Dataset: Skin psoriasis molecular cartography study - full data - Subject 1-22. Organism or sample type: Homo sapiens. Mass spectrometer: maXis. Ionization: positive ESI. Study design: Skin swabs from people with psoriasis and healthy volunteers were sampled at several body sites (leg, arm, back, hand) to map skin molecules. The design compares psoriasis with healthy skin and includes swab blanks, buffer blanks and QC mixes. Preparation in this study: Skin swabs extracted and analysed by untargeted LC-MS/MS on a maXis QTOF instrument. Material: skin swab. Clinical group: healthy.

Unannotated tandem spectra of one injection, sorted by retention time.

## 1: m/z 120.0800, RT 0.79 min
large (> 30 %): 120.0802. medium (5–30 %): 103.0555.

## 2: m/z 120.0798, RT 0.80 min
large (> 30 %): 120.0792. medium (5–30 %): 102.9703.

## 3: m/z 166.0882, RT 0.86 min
large (> 30 %): 120.0805; 166.0858. medium (5–30 %): 103.0517; 121.0821; 149.0575. small (≤ 5 %): 93.0704.

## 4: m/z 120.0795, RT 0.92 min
large (> 30 %): 120.0806. medium (5–30 %): 84.9620; 93.0670; 96.9939; 103.0534.

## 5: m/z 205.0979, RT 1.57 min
large (> 30 %): 146.0586; 188.0719; 205.0946. medium (5–30 %): 114.0537; 132.0760; 159.0893; 187.0007.

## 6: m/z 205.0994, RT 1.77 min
large (> 30 %): 188.0690; 189.0732. medium (5–30 %): 205.0957. small (≤ 5 %): 146.0542; 159.0843; 165.1151; 171.0619.

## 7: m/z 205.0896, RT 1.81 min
large (> 30 %): 188.0704. medium (5–30 %): 146.0588; 170.0578; 189.0744. small (≤ 5 %): 133.0827; 144.0833; 159.0843; 186.9588; 187.0033.

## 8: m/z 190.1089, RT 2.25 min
large (> 30 %): 144.0996; 190.1054. medium (5–30 %): 166.9748; 167.9811; 172.0973. small (≤ 5 %): 118.0852; 130.0841; 145.1071.

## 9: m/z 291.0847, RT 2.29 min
large (> 30 %): 123.0446; 139.0385; 207.0734. medium (5–30 %): 147.0426; 153.0577; 154.0490; 161.0550; 166.0619; 186.0995; 203.1220; 227.9803; 250.0908; 255.1193; 262.0408; 263.8826; 279.1669. small (≤ 5 %): 165.0017.

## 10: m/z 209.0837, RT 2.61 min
large (> 30 %): 125.0282; 162.0071; 167.0848; 167.1045. medium (5–30 %): 200.1780.

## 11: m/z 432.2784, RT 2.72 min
large (> 30 %): 415.2517; 416.2578; 432.2811. medium (5–30 %): 135.0902; 155.0632; 177.1143; 183.1132; 213.1651; 237.0738; 249.1196; 255.1269; 271.1947; 309.0370; 327.2062; 397.2478; 417.2645. small (≤ 5 %): 221.1304; 244.9415; 281.0219; 416.1995; 417.1636.

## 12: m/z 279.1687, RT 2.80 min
large (> 30 %): 120.0801; 279.1673. medium (5–30 %): 86.0964; 121.0803; 136.0668; 149.0298; 157.0659; 166.0833; 177.0192; 195.0698; 214.9912; 232.1515; 247.0190; 260.9967. small (≤ 5 %): 181.0434; 221.0714.

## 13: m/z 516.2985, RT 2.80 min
large (> 30 %): 499.2808; 516.2975. medium (5–30 %): 133.0882; 155.0700; 173.0921; 195.1201; 221.0731; 221.1384; 239.1455; 243.1272; 279.1726; 305.1570; 307.1516; 388.9079; 418.1262; 423.1485; 429.0654; 483.9721; 499.9650; 500.2777; 501.2771. small (≤ 5 %): 287.1489.

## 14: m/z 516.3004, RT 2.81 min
large (> 30 %): 499.2740; 516.2950. medium (5–30 %): 87.0458; 99.0454; 121.0886; 125.0611; 133.0814; 155.0682; 156.0748; 195.1160; 239.0427; 273.0233; 287.1482; 331.2200; 339.1438; 350.1881; 375.1798; 411.2377; 412.0971; 455.2451; 500.2808; 501.2721.

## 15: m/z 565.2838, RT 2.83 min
large (> 30 %): 565.2870. medium (5–30 %): 221.0781; 267.1004; 359.1064; 461.9200. small (≤ 5 %): 170.0538; 257.9587; 275.0777; 293.1396; 297.1053; 333.1935; 339.3990; 370.1997; 389.0621; 404.1482; 409.9481; 481.2890; 558.0516; 563.1476; 563.2073.

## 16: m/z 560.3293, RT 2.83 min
large (> 30 %): 543.2986; 560.3357. medium (5–30 %): 89.0583; 99.0438; 127.0398; 131.0725; 137.0611; 173.0764; 247.1189; 299.9255; 331.0150; 397.9500; 455.2352; 458.1065; 515.2790; 544.3005; 545.3065.

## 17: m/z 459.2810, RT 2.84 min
large (> 30 %): 133.0843; 177.1098; 459.2748. medium (5–30 %): 131.0734; 178.1116; 184.9637; 185.0834; 220.1335; 228.0258; 263.1466; 283.1748; 287.1523; 309.1915; 315.0724; 329.2003; 336.8824; 353.2133; 357.0157; 360.1157.

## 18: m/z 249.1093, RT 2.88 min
large (> 30 %): 249.1118. medium (5–30 %): 157.0628; 159.0720; 161.0912; 174.9953; 190.0493; 204.0721; 221.1251; 231.1009. small (≤ 5 %): 131.8250; 213.1293.

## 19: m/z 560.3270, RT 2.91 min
large (> 30 %): 543.3012; 560.3260. medium (5–30 %): 99.0460; 153.0509; 167.0693; 173.0786; 175.0920; 177.1137; 181.0515; 181.0928; 195.1213; 220.0190; 221.1379; 243.1419; 287.1466; 343.0995; 353.2837; 371.1152; 412.2285; 441.9909; 544.3043; 545.3073.

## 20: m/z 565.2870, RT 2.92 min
large (> 30 %): 565.2865. medium (5–30 %): 349.1708; 563.1339. small (≤ 5 %): 175.0777; 182.0541; 199.0620; 205.0494; 209.9673; 221.0411; 222.0429; 303.1468; 305.9756; 316.0559; 322.7954; 323.1549; 342.1421; 349.0846; 365.0739; 456.9304; 464.9529; 481.0773; 523.3226.

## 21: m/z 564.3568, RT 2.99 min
large (> 30 %): 133.0877; 177.1128; 284.1786; 547.3307. medium (5–30 %): 141.0873; 190.0004; 307.1532; 339.0870; 369.0929; 371.2315; 395.0754; 395.1250; 415.2693; 441.2639; 503.3021; 548.1854; 548.3443.

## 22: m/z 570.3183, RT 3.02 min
large (> 30 %): 570.3135. medium (5–30 %): 184.0627; 220.1074; 233.0749; 239.0052; 249.1150; 250.1161; 251.1203; 255.0909; 304.9146; 305.1525; 378.0786; 382.1997; 487.0461; 540.7070; 566.4312; 568.2498; 568.3108. small (≤ 5 %): 214.0819; 266.9879; 329.1160; 341.0568.

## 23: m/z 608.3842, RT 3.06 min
large (> 30 %): 177.1118; 591.3593; 608.3904. medium (5–30 %): 89.0621; 133.0856; 175.0930; 194.9465; 221.1324; 267.1626; 268.0828; 279.1538; 297.0198; 309.1602; 312.0631; 374.0775; 380.9725; 407.1463; 415.2466; 441.2680; 449.0970; 573.3668; 605.3476.

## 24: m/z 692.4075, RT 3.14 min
large (> 30 %): 692.4072. medium (5–30 %): 87.0412; 89.0621; 99.0425; 133.0858; 175.0963; 195.1287; 227.0555; 346.1347; 431.1289; 495.1600; 562.0104; 675.3790; 676.3788; 677.3790. small (≤ 5 %): 107.0680; 155.0671; 177.1105; 244.1267; 261.1306; 349.1626; 517.1185.

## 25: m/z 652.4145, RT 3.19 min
large (> 30 %): 652.4166. medium (5–30 %): 89.0620; 131.0754; 133.0830; 134.0893; 175.0983; 374.0734; 382.1863; 397.2560; 415.2485; 447.1364; 489.1488; 499.2688; 511.1082; 528.8865; 548.3209; 624.0489; 628.3441; 635.0394; 635.4032; 636.3845; 636.5545.

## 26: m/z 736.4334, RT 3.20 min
large (> 30 %): 736.4279. medium (5–30 %): 99.0369; 137.0573; 155.0791; 177.1091; 195.1165; 211.0920; 239.1454; 363.2033; 372.0461; 393.2001; 434.8662; 437.2003; 460.8796; 480.8100; 500.0983; 614.1460; 644.6041; 663.1692; 719.3873; 720.3680; 720.4212.

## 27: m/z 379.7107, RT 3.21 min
large (> 30 %): 248.1403; 249.1384. medium (5–30 %): 89.0573; 99.0431; 111.0433; 177.1106; 206.0835; 217.1093; 217.9717; 221.1358; 227.8727; 233.0714; 241.1314; 242.9882; 268.1373; 277.0854; 292.1614; 293.1563; 331.1696; 337.9699; 371.2013; 375.2183.

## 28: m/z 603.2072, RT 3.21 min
large (> 30 %): 603.2062. medium (5–30 %): 84.0822; 167.0683; 185.0344; 277.1585; 279.1216; 315.0995; 319.1009; 331.1146; 339.1039; 340.0818; 346.1252; 380.8130; 385.0766; 403.2047; 444.8613; 537.1392; 588.1973; 599.2287. small (≤ 5 %): 315.9459; 571.1701.

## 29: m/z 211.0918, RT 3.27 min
large (> 30 %): 211.0919. medium (5–30 %): 94.0766; 109.0964; 175.1482. small (≤ 5 %): 95.0815; 193.1411; 193.1597.

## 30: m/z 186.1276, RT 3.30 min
large (> 30 %): 163.1154; 181.1257; 186.1271. medium (5–30 %): 99.0615; 109.0667; 128.1018; 145.1020; 169.0848; 179.9825. small (≤ 5 %): 97.0519.

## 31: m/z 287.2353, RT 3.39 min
large (> 30 %): 184.1686. medium (5–30 %): 185.1668; 198.0592; 223.0006; 261.0290; 265.0885; 269.0194; 271.2639; 283.0993. small (≤ 5 %): 225.0473; 247.0784.

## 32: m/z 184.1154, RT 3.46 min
large (> 30 %): 161.0954; 179.1127; 184.1130. medium (5–30 %): 97.9695; 100.0769; 115.0601; 153.9599; 159.9716; 162.1018; 163.1128; 163.1913; 177.9692; 181.1202. small (≤ 5 %): 162.8811.

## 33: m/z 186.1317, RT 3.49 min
large (> 30 %): 163.1124; 186.1291. medium (5–30 %): 104.0685; 122.0662; 127.0948; 145.1033; 164.1115; 181.1229; 182.1238. small (≤ 5 %): 95.0140; 180.1355.

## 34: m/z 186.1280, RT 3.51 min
large (> 30 %): 163.1156; 181.1225; 186.1287. medium (5–30 %): 83.0727; 107.0521; 111.9702; 127.0877; 163.0883; 163.9433; 181.9447.

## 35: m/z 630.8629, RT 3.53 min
large (> 30 %): 133.0854; 177.1150; 261.1331; 437.2370. medium (5–30 %): 89.0591; 95.0527; 111.0418; 217.1023; 221.1354; 233.0662; 239.1553; 327.1883; 331.1862; 375.1993; 393.2142; 463.2590; 481.2543; 569.3116; 619.8701; 622.3527; 628.8720; 630.8701.

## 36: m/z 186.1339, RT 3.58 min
large (> 30 %): 163.1125; 181.1278. medium (5–30 %): 95.0144; 127.0968; 140.9988; 145.1041; 146.1110; 164.0430; 164.1143; 165.1290; 170.0611.

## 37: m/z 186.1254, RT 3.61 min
large (> 30 %): 163.1153; 181.1266. medium (5–30 %): 97.0502; 126.0626; 128.0954; 163.9437; 164.1117; 169.0810; 169.1163; 179.9561; 182.1281. small (≤ 5 %): 97.0149; 125.9894; 165.1962; 180.0195.

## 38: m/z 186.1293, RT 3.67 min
large (> 30 %): 163.1152; 181.1250; 186.1286. medium (5–30 %): 84.9584; 89.0414; 127.0957; 145.1073; 146.1076; 162.0967; 164.1248; 168.1010; 168.1409; 182.1262. small (≤ 5 %): 135.9456.

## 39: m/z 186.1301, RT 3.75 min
large (> 30 %): 163.1171; 186.1303. medium (5–30 %): 85.0474; 89.0403; 97.9959; 100.0635; 127.0905; 164.1158; 181.1232.

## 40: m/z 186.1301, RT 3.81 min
large (> 30 %): 163.1164; 181.1262; 186.1307. medium (5–30 %): 95.0213; 101.0495; 111.0626; 145.1008; 182.1268. small (≤ 5 %): 115.9981; 136.9880; 146.9383; 165.1115; 179.9816.

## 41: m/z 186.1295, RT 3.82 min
large (> 30 %): 163.1134; 181.1284; 186.1320. medium (5–30 %): 97.0038; 99.0595; 102.9686; 109.0986; 127.0920; 141.1174; 145.1046; 164.1107; 174.9705; 179.9822; 180.0092. small (≤ 5 %): 121.0700; 163.0028; 163.2120; 167.1058.

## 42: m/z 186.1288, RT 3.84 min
large (> 30 %): 163.1149; 186.1293. medium (5–30 %): 93.0367; 97.9847; 145.1000; 163.9357; 164.1146; 181.1258. small (≤ 5 %): 99.0618; 109.0929; 127.0912; 161.0969; 169.0871; 171.0087; 171.0898; 173.0149; 180.1115; 182.1188.

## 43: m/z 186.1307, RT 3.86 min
large (> 30 %): 145.1049; 163.1155; 181.1268; 186.1299. medium (5–30 %): 81.0704; 89.0374; 107.0874; 127.0891; 164.1175; 181.0993. small (≤ 5 %): 127.0527; 164.0990; 177.0099.

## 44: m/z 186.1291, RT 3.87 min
large (> 30 %): 163.1136; 181.1246; 186.1306. medium (5–30 %): 93.0385; 99.0633; 99.9869; 145.1047; 164.1160; 164.1967; 181.9782; 182.1233. small (≤ 5 %): 75.0260; 127.0956; 146.1089; 162.9525; 167.1439.

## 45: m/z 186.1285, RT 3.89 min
large (> 30 %): 127.0914; 163.1127; 186.1298. medium (5–30 %): 85.0437; 107.0517; 121.0686; 125.0627; 128.0904; 134.0105; 145.1049; 164.1102; 181.1211; 181.9540. small (≤ 5 %): 182.0557.

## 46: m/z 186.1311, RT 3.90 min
large (> 30 %): 163.1135; 164.1112; 181.1224; 186.1296. medium (5–30 %): 99.0612; 103.0552; 107.0549; 127.0935; 145.1050; 181.9444; 182.1349. small (≤ 5 %): 95.0827; 126.9937; 165.1147.

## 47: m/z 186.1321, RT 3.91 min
large (> 30 %): 127.0952; 163.1143; 181.1259; 186.1302. medium (5–30 %): 75.0203; 84.9576; 109.0629; 145.1037; 146.1053; 164.1158; 182.1264. small (≤ 5 %): 127.8668.

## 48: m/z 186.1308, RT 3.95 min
large (> 30 %): 163.1142; 181.1243; 186.1321. medium (5–30 %): 100.0686; 145.1031; 164.1191. small (≤ 5 %): 94.0364; 97.9922; 103.0571; 127.0864; 142.9895; 161.9784; 177.0126; 182.1280.

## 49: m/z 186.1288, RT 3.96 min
large (> 30 %): 163.1132; 181.1243; 186.1282. medium (5–30 %): 127.0972; 145.1036; 164.1168. small (≤ 5 %): 75.0263; 79.0176; 93.0376; 99.0626; 107.0535; 117.0725; 165.1041; 168.0998.

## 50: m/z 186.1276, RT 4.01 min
large (> 30 %): 163.1148; 181.1242; 186.1300. medium (5–30 %): 88.0240; 127.0954; 145.1051; 164.1159. small (≤ 5 %): 79.0194; 93.0297; 99.9693; 107.0490; 114.9722; 135.0826; 145.0256; 146.1120; 169.0837; 181.9509; 182.1288.

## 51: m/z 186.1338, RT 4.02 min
large (> 30 %): 163.1140; 181.1228. medium (5–30 %): 109.0612; 127.0937; 145.1030; 151.9623; 153.0483; 165.1086; 181.0068; 182.1152. small (≤ 5 %): 76.0195; 83.0862; 107.0506; 112.0460; 164.1184; 180.0108.

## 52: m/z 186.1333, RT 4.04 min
large (> 30 %): 163.1140; 186.1302. medium (5–30 %): 75.0282; 135.0844; 145.0990; 146.1170; 164.1156; 181.1203. small (≤ 5 %): 98.0430; 127.1006; 143.0838; 165.1170.

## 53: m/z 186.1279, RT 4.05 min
large (> 30 %): 163.1147; 181.1255; 186.1298. medium (5–30 %): 145.1034; 164.1180; 182.1228. small (≤ 5 %): 86.0984; 120.9730; 127.0889; 165.1135.

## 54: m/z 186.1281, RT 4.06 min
large (> 30 %): 163.1136; 181.1234; 186.1292. medium (5–30 %): 127.0907; 145.1025; 164.1166; 182.1318. small (≤ 5 %): 77.0048; 93.0355; 100.0655; 107.0810; 108.0485; 110.0647; 121.0637; 125.0554; 146.1053; 149.1341; 165.1102.

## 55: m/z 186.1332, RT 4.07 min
large (> 30 %): 163.1149; 186.1304. medium (5–30 %): 89.0428; 93.0360; 99.0647; 127.0943; 163.0264; 164.1183; 165.1112; 167.1438; 169.0759; 181.1242. small (≤ 5 %): 107.0477; 145.0990; 163.9860; 166.0502; 182.1281.

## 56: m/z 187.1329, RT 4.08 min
large (> 30 %): 163.1148; 164.1180; 181.1235. medium (5–30 %): 107.0556; 127.0935; 141.9886; 145.1031; 165.1161; 182.1317; 187.1330. small (≤ 5 %): 76.0242; 121.0667; 122.0738; 141.0884; 144.0891; 146.1061; 180.0146; 183.1178.

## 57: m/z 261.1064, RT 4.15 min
large (> 30 %): 261.1065. medium (5–30 %): 97.9945; 234.1062; 243.1234; 244.1117; 245.7430.

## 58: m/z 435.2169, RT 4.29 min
large (> 30 %): 173.0959; 263.1400; 339.1650; 340.1668; 357.1755; 397.2025; 415.2154. medium (5–30 %): 121.0660; 175.0694; 177.1109; 185.0978; 197.1240; 199.1065; 206.1102; 213.1257; 269.1624; 283.1308; 291.1451; 311.1589; 312.1614; 321.1534; 398.1917.

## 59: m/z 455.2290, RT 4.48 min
large (> 30 %): 455.2279. medium (5–30 %): 123.0486; 169.1208; 235.1043; 255.1003; 270.1147; 340.1908; 354.2275. small (≤ 5 %): 210.0742; 223.1392; 267.1219; 285.9662; 286.0464; 287.0345; 339.1553; 348.1382; 371.0426; 393.2267; 395.2531; 452.2926; 453.2603.

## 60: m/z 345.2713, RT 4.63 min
large (> 30 %): 226.2137; 345.2715. medium (5–30 %): 167.0993; 227.2173; 235.0494; 244.9159; 336.8987. small (≤ 5 %): 163.1162; 229.1629; 229.9032; 230.8282; 288.6805; 293.2182.
